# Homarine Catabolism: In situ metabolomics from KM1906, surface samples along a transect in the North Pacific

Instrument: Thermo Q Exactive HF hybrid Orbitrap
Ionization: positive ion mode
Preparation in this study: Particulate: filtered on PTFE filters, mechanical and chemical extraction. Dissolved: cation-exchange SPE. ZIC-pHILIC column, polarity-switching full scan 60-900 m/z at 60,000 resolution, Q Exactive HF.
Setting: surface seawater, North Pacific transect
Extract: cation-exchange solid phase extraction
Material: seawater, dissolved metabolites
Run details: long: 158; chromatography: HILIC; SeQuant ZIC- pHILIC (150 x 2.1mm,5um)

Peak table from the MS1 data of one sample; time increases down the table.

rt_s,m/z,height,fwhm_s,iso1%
109,141.091,1.0e5,16,-
109,379.332,8.2e4,8,-
109,381.348,5.1e4,6,-
109,243.243,4.6e4,7,-
109,149.133,3.9e4,18,-
109,336.326,3.6e4,24,-
109,264.160,3.3e4,7,-
109,164.071,3.2e4,11,-
109,174.149,3.2e4,12,-
110,237.196,8.2e4,18,-
110,182.045,6.3e4,9,-
110,226.200,6.1e4,17,-
110,96.045,6.0e4,14,-
110,227.330,3.6e4,16,-
110,113.096,3.3e4,7,-
111,432.281,7.5e4,10,-
111,62.982,7.4e4,22,-
111,138.055,7.0e4,9,-
111,228.196,6.9e4,126,-
111,166.123,6.8e4,15,-
111,159.102,5.7e4,6,-
111,282.113,5.4e4,5,-
111,236.107,4.7e4,13,-
111,198.092,4.5e4,20,-
111,183.523,3.7e4,8,-
111,117.111,3.6e4,11,-
111,304.248,3.6e4,8,-
112,139.075,1.4e5,8,-
112,347.243,1.2e5,10,-
112,139.112,9.8e4,16,-
112,176.107,8.6e4,12,-
112,230.140,8.2e4,55,-
112,161.096,5.9e4,32,-
112,158.097,5.1e4,12,-
112,184.821,4.3e4,8,-
112,384.403,4.0e4,22,-
112,183.149,3.9e4,22,-
112,204.160,2.6e4,11,-
113,388.254,1.3e5,9,-
113,229.191,7.1e4,9,-
113,223.154,6.8e4,8,-
113,218.175,5.5e4,10,-
113,161.060,4.7e4,8,-
113,82.053,4.6e4,107,-
113,302.185,4.2e4,8,-
113,99.081,3.5e4,5,-
113,248.164,3.4e4,23,-
113,324.167,3.4e4,8,-
113,292.236,3.3e4,6,-
113,332.220,9.2e4,13,-
113,256.145,7.5e4,10,-
113,171.138,7.3e4,9,-
113,254.175,5.4e4,13,-
113,196.133,3.9e4,13,-
113,249.102,3.8e4,10,-
113,217.069,3.4e4,7,-
113,324.217,3.4e4,16,-
113,301.178,3.3e4,5,-
113,268.097,2.8e4,9,-
114,186.091,1.4e5,19,-
114,134.090,1.2e5,11,-
114,122.060,1.2e5,5,-
114,157.123,8.8e4,9,-
114,348.248,7.6e4,8,-
114,492.324,7.0e4,130,-
114,180.081,6.5e4,12,-
114,159.113,5.2e4,7,-
114,400.888,4.8e4,19,-
114,129.102,4.3e4,6,-
114,354.051,4.1e4,10,-
114,283.072,3.7e4,15,-
114,315.301,3.2e4,8,-
115,278.081,1.4e5,13,-
115,221.107,1.3e5,13,-
115,144.081,1.3e5,10,-
115,264.102,1.1e5,16,29
115,345.169,9.3e4,6,-
115,185.107,8.8e4,11,-
115,150.113,7.7e4,5,-
115,369.135,6.6e4,24,-
115,252.102,6.3e4,33,-
115,235.087,5.4e4,13,-
115,251.991,4.9e4,18,-
115,292.097,3.9e4,6,-
115,290.196,3.8e4,20,-
115,162.055,3.3e4,7,-
116,116.071,1.0e5,6,-
116,290.081,6.4e4,26,-
116,98.061,5.0e4,5,-
116,222.055,3.5e4,7,-
116,341.092,3.0e4,15,-
117,121.029,6.0e4,9,-
117,111.056,2.8e4,8,-
118,196.155,1.2e5,5,-
118,121.101,1.1e5,16,-
118,283.175,9.3e4,7,-
118,224.186,3.6e4,5,-
118,213.055,3.6e4,9,-
118,279.085,2.7e4,6,-
119,107.086,1.4e5,26,-
119,125.096,1.3e5,9,-
119,186.149,7.4e4,24,-
119,103.076,4.9e4,11,-
119,210.091,4.4e4,24,-
119,81.071,3.9e4,32,-
119,199.144,3.1e4,5,-
119,243.055,2.8e4,10,-
120,151.092,1.4e5,7,-
120,149.096,1.1e5,10,-
120,154.086,1.0e5,10,-
120,375.205,8.8e4,12,-
120,138.113,6.8e4,5,-
120,192.066,6.7e4,7,-
120,225.110,6.4e4,7,-
120,376.210,4.4e4,10,-
120,209.139,4.2e4,5,-
120,170.060,4.2e4,5,-
120,150.055,3.5e4,5,-
120,317.092,3.3e4,5,-
121,289.249,1.2e5,8,-
121,85.065,8.9e4,9,-
121,222.149,6.4e4,16,-
121,223.977,4.5e4,22,-
121,148.039,4.2e4,10,-
121,153.102,3.7e4,17,-
121,131.086,3.4e4,6,-
122,168.066,1.1e5,10,-
122,277.069,1.1e5,15,-
122,208.087,1.1e5,20,-
122,220.154,1.0e5,7,-
122,198.113,5.2e4,27,-
122,227.118,4.1e4,8,-
122,240.102,3.2e4,16,-
122,150.085,2.6e4,4,-
123,111.044,1.3e5,8,-
123,159.092,7.5e4,11,-
123,454.347,5.5e4,9,-
123,93.041,5.3e4,95,-
123,214.144,4.7e4,37,-
123,144.045,4.2e4,5,-
123,218.064,3.8e4,8,-
123,305.092,3.5e4,6,-
123,244.133,4.5e4,7,-
123,194.064,4.3e4,4,-
123,212.032,4.1e4,5,-
123,215.118,3.9e4,12,-
123,185.129,3.3e4,5,-
124,296.141,1.2e5,12,34
124,218.045,4.0e4,6,-
125,201.074,1.1e5,6,-
125,343.296,9.0e4,21,-
125,246.207,6.2e4,10,-
125,279.113,5.4e4,11,-
125,101.060,4.8e4,7,-
125,239.089,4.5e4,15,-
125,179.118,3.3e4,18,-
126,301.097,1.3e5,15,26
126,242.081,1.3e5,18,-
126,268.061,1.2e5,14,-
126,184.076,1.1e5,31,-
126,244.986,9.4e4,9,-
126,359.209,7.7e4,10,-
126,182.139,7.3e4,6,-
126,213.103,7.2e4,11,-
126,513.134,6.8e4,7,-
126,490.058,6.5e4,6,-
126,289.122,5.6e4,4,-
126,147.092,5.2e4,5,-
126,125.108,4.8e4,26,-
126,155.070,4.7e4,6,-
126,160.133,3.8e4,32,-
127,291.137,1.4e5,6,-
127,115.089,1.1e5,6,-
127,208.133,1.0e5,9,-
127,286.012,6.5e4,8,-
127,289.097,5.9e4,16,-
127,262.086,5.2e4,14,-
127,177.112,4.8e4,4,-
127,287.139,3.6e4,6,-
128,520.355,1.1e5,8,-
128,208.016,9.9e4,9,-
128,219.057,7.7e4,6,-
128,435.090,5.4e4,4,-
128,225.102,5.3e4,21,-
129,239.984,8.5e4,7,-
129,240.181,7.9e4,5,-
129,274.086,7.8e4,15,-
129,143.118,6.4e4,6,-
129,86.097,4.7e4,24,-
129,163.039,4.3e4,4,-
130,237.986,9.5e4,7,-
130,286.117,7.2e4,23,-
130,113.079,5.4e4,6,-
130,342.107,4.4e4,6,-
130,312.230,3.7e4,7,-
131,136.104,5.3e4,9,-
131,109.077,4.1e4,6,-
131,165.066,3.5e4,9,-
132,182.154,1.4e5,9,-
132,181.026,1.2e5,4,-
